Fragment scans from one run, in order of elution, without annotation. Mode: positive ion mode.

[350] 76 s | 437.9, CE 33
• 420.1 (1)
• 394.1 (100)
• 348.1 (1)

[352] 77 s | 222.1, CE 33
• 204.9 (16)
• 204.1 (9)
• 203.3 (1)
• 186.9 (100)
• 168.9 (11)
• 143.0 (1)
• 112.9 (9)

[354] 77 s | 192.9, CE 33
• 176.0 (1)
• 174.8 (100)
• 165.0 (2)
• 164.0 (1)
• 147.1 (7)
• 137.1 (1)
• 136.0 (1)
• 135.0 (4)
• 119.1 (1)

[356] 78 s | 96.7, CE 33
• 97.0 (100)
• 95.9 (33)

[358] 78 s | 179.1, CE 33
• 162.1 (5)
• 161.0 (6)
• 147.9 (9)
• 133.9 (2)
• 132.9 (9)
• 131.9 (100)
• 131.2 (4)
• 130.0 (7)
• 120.1 (4)

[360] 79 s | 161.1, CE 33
• 161.1 (3)
• 145.0 (3)
• 144.0 (100)
• 131.9 (4)
• 118.1 (2)
• 106.9 (28)
• 106.0 (4)

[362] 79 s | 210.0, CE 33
• 193.0 (100)
• 174.8 (6)

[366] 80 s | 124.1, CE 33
• 123.9 (4)
• 107.0 (100)

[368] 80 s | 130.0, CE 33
• 129.9 (56)
• 112.1 (1)
• 110.9 (2)
• 101.9 (3)
• 84.9 (1)
• 83.9 (100)

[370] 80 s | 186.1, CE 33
• 169.0 (100)
• 168.4 (12)
• 167.0 (1)
• 140.1 (23)
• 139.1 (1)

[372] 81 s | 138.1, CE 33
• 120.9 (100)

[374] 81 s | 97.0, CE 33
• 96.8 (100)
• 69.0 (1)

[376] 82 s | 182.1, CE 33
• 165.1 (100)
• 136.0 (24)
• 134.1 (2)

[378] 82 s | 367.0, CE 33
• 186.0 (100)
• 182.0 (88)
• 169.0 (12)
• 165.1 (10)
• 147.0 (2)
• 140.0 (3)
• 136.1 (3)

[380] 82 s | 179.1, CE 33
• 162.1 (5)
• 161.0 (9)
• 160.2 (1)
• 151.0 (1)
• 150.0 (3)
• 148.1 (7)
• 147.0 (1)
• 145.9 (2)
• 134.0 (3)
• 132.9 (11)
• 131.9 (100)
• 129.9 (8)
• 120.0 (4)
• 119.2 (1)
• 117.9 (1)

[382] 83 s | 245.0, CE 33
• 113.0 (100)

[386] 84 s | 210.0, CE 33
• 192.9 (100)
• 177.9 (3)
• 175.0 (6)

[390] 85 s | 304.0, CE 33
• 287.0 (100)
• 286.3 (26)
• 285.3 (5)
• 199.0 (23)
• 111.0 (2)

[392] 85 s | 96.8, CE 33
• 96.9 (100)
• 68.9 (1)

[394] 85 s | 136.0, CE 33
• 136.0 (35)
• 118.9 (100)
• 117.9 (1)
• 117.0 (1)
• 108.8 (1)
• 106.8 (3)
• 89.9 (1)
• 89.0 (13)

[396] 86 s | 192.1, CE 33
• 174.9 (100)
• 173.1 (1)
• 156.9 (1)

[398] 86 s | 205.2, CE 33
• 188.0 (63)
• 187.1 (100)
• 186.1 (36)
• 177.0 (1)
• 174.0 (2)
• 169.9 (30)
• 169.0 (9)
• 160.1 (1)
• 159.0 (1)
• 149.0 (13)
• 135.1 (2)
• 121.1 (1)
• 109.1 (1)
• 95.0 (1)

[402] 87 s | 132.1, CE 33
• 131.9 (4)
• 85.9 (100)

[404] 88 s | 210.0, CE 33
• 192.9 (100)
• 177.9 (5)
• 175.0 (5)
• 166.2 (3)

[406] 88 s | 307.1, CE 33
• 298.6 (2)
• 288.9 (2)
• 176.1 (100)
• 132.0 (4)
• 130.0 (5)

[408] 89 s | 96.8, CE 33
• 96.9 (100)
• 95.8 (39)

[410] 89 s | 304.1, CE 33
• 286.8 (100)
• 285.6 (6)
• 199.2 (20)
• 198.6 (2)
• 111.1 (2)

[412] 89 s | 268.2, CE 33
• 251.0 (1)
• 150.1 (2)
• 137.1 (3)
• 136.0 (100)

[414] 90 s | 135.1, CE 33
• 135.0 (6)
• 89.0 (100)

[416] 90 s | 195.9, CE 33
• 181.8 (6)
• 178.9 (5)
• 178.0 (8)
• 177.1 (13)
• 167.0 (2)
• 163.8 (100)
• 163.1 (24)
• 136.0 (1)
• 134.9 (11)
• 133.9 (1)

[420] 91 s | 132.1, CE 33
• 132.0 (4)
• 85.9 (100)

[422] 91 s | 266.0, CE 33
• 251.9 (30)
• 250.9 (15)
• 248.8 (8)
• 247.2 (9)
• 239.2 (3)
• 234.1 (100)
• 233.0 (7)
• 229.1 (2)
• 219.9 (20)
• 219.1 (5)
• 216.0 (3)
• 207.9 (4)
• 207.2 (4)
• 206.2 (4)
• 191.1 (2)
• 190.0 (76)
• 188.0 (9)
• 175.9 (63)
• 161.0 (5)
• 135.0 (11)
• 132.1 (17)
• 85.7 (2)

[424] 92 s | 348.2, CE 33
• 331.1 (4)
• 330.2 (31)
• 268.2 (5)
• 250.1 (1)
• 213.0 (4)
• 185.1 (1)
• 153.1 (3)
• 152.0 (3)
• 137.0 (6)
• 136.0 (100)
• 118.9 (3)

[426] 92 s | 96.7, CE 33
• 96.9 (100)
• 95.8 (47)

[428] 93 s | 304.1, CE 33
• 286.7 (100)
• 285.2 (3)
• 199.1 (15)
• 198.4 (1)
• 135.0 (1)
• 111.1 (2)

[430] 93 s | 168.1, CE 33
• 151.0 (100)
• 150.1 (1)

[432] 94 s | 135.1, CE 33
• 135.0 (8)
• 88.9 (100)

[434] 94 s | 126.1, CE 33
• 125.9 (12)
• 108.9 (100)
• 106.9 (3)

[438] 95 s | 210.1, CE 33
• 195.8 (1)
• 192.9 (100)
• 191.0 (1)
• 177.9 (12)
• 175.1 (6)
• 152.1 (2)

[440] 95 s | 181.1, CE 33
• 172.4 (2)
• 164.1 (6)
• 163.0 (53)
• 162.0 (7)
• 161.0 (3)
• 153.0 (1)
• 152.0 (2)
• 148.9 (13)
• 136.2 (2)
• 135.1 (22)
• 134.0 (100)
• 133.1 (64)
• 132.1 (6)
• 121.0 (1)

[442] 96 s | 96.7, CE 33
• 96.9 (100)
• 69.0 (1)

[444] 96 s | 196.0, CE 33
• 181.9 (5)
• 179.0 (4)
• 178.0 (6)
• 177.1 (6)
• 167.0 (1)
• 163.8 (100)
• 163.0 (16)

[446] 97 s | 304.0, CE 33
• 293.9 (1)
• 286.9 (100)
• 285.3 (17)
• 199.1 (19)
• 111.0 (2)

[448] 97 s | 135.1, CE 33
• 135.1 (12)
• 116.9 (1)
• 107.0 (1)
• 88.9 (100)

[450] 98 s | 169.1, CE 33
• 152.0 (100)
• 150.0 (1)
• 141.0 (5)
• 122.9 (26)
• 101.9 (1)

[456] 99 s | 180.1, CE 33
• 180.1 (2)
• 163.0 (100)
• 162.2 (16)
• 161.1 (7)
• 152.1 (3)
• 151.0 (4)
• 149.0 (1)
• 147.9 (4)
• 146.9 (4)
• 145.0 (1)
• 137.0 (1)
• 136.0 (1)
• 135.0 (12)
• 134.0 (57)
• 133.0 (58)
• 132.0 (10)
• 123.2 (3)
• 121.0 (1)

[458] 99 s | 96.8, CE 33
• 96.9 (100)
• 95.9 (48)

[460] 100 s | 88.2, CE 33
• 87.9 (100)
• 71.0 (1)

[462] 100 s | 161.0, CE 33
• 161.1 (7)
• 146.2 (1)
• 144.1 (29)
• 143.0 (16)
• 141.9 (5)
• 134.1 (1)
• 133.1 (2)
• 131.9 (4)
• 130.0 (4)
• 128.9 (12)
• 118.9 (2)
• 118.0 (2)
• 117.0 (2)
• 115.0 (2)
• 114.0 (1)
• 112.8 (1)
• 106.9 (8)
• 106.0 (2)
• 105.0 (1)
• 88.0 (100)
• 87.0 (7)
• 86.0 (1)

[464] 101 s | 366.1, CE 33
• 279.0 (100)
• 205.0 (5)
• 149.1 (2)

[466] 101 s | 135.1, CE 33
• 135.0 (15)
• 117.1 (1)
• 107.0 (2)
• 89.0 (100)

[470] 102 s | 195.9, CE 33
• 181.7 (6)
• 179.1 (3)
• 178.1 (10)
• 177.1 (6)
• 168.1 (3)
• 167.1 (1)
• 163.9 (100)
• 163.1 (13)
• 150.2 (2)
• 89.0 (1)
• 88.1 (1)

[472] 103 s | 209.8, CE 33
• 192.9 (100)
• 191.0 (2)
• 177.9 (15)
• 174.9 (6)
• 135.1 (1)
• 134.1 (2)

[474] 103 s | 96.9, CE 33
• 97.0 (100)
• 68.9 (1)

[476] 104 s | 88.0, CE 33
• 87.9 (100)
• 70.9 (1)

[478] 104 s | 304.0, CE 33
• 286.8 (100)
• 285.2 (2)
• 199.0 (17)
• 111.0 (2)

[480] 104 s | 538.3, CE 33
• 521.2 (4)
• 520.3 (13)
• 519.7 (2)
• 505.1 (2)
• 504.1 (2)
• 410.2 (5)
• 409.1 (69)
• 391.1 (1)
• 335.3 (6)
• 334.1 (100)
• 317.1 (6)
• 307.2 (1)
• 306.1 (12)
• 298.8 (1)
• 283.2 (1)
• 282.1 (1)
• 281.1 (1)
• 231.1 (6)

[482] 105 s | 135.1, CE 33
• 135.0 (19)
• 117.0 (2)
• 107.0 (2)
• 89.0 (100)
• 88.1 (2)

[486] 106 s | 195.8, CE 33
• 181.6 (5)
• 179.1 (2)
• 178.1 (5)
• 177.2 (7)
• 164.1 (100)
• 163.2 (20)

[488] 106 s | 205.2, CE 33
• 188.0 (8)
• 187.0 (100)
• 186.1 (40)
• 177.0 (2)
• 176.0 (1)
• 174.0 (5)
• 172.9 (1)
• 170.1 (24)
• 169.2 (9)
• 168.4 (2)
• 159.0 (2)
• 158.1 (1)
• 149.0 (13)
• 109.1 (1)
• 86.9 (1)

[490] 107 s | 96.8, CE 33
• 96.9 (100)
• 95.9 (49)

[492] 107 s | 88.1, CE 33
• 87.8 (100)
• 71.0 (1)

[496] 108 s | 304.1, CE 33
• 286.7 (100)
• 285.8 (6)
• 220.2 (1)
• 199.1 (16)
• 171.1 (1)
• 111.1 (1)

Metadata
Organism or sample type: Nicotiana tabacum
Strain: White Burley
Method: LC-MS positive ion mode, Thermo LTQ
Material: leaf
Dataset: M-CMV infected Nicotiana tabacum
Repository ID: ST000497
